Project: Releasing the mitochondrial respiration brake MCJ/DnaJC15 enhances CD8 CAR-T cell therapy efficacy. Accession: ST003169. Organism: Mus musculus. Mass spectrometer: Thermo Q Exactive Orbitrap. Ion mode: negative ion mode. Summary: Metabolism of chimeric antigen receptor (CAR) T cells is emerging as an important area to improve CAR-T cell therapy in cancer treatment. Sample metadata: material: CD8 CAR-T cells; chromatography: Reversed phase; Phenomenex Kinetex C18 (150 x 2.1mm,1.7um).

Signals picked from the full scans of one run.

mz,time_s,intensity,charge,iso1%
527.450,140,2.1e5,-,-
345.168,140,1.6e5,-,-
797.517,140,8.2e4,-,-
830.593,140,5.8e4,-,-
82.041,140,5.6e4,-,-
347.223,140,5.5e4,-,-
308.198,140,1.4e5,-,-
808.512,140,1.0e5,-,-
359.244,140,8.6e4,-,-
653.459,140,7.0e4,-,-
98.949,140,4.4e5,-,-
371.280,140,1.1e5,-,-
758.579,140,8.6e4,-,-
397.296,140,7.7e4,-,-
160.911,140,5.9e4,-,-
389.336,141,1.3e5,-,-
93.824,141,1.2e5,-,-
503.360,141,9.5e4,-,-
600.511,141,9.3e4,-,-
273.098,141,8.9e4,-,-
375.257,141,7.8e4,-,-
292.203,141,6.5e4,-,-
158.912,141,6.2e4,-,-
495.369,141,6.1e4,-,-
95.976,141,5.6e4,-,-
120.032,141,1.9e5,-,-
392.284,141,1.6e5,-,-
313.165,141,1.1e5,-,-
237.091,141,1.1e5,-,-
562.440,141,5.9e4,-,-
166.994,141,4.1e5,-,-
266.151,141,2.1e5,-,-
355.285,141,1.8e5,-,-
293.212,141,1.6e5,-,-
113.024,141,1.4e5,-,-
468.281,141,1.1e5,-,-
98.025,141,1.1e5,-,-
187.134,141,7.5e4,-,-
279.164,141,7.2e4,-,-
73.030,141,7.2e4,-,-
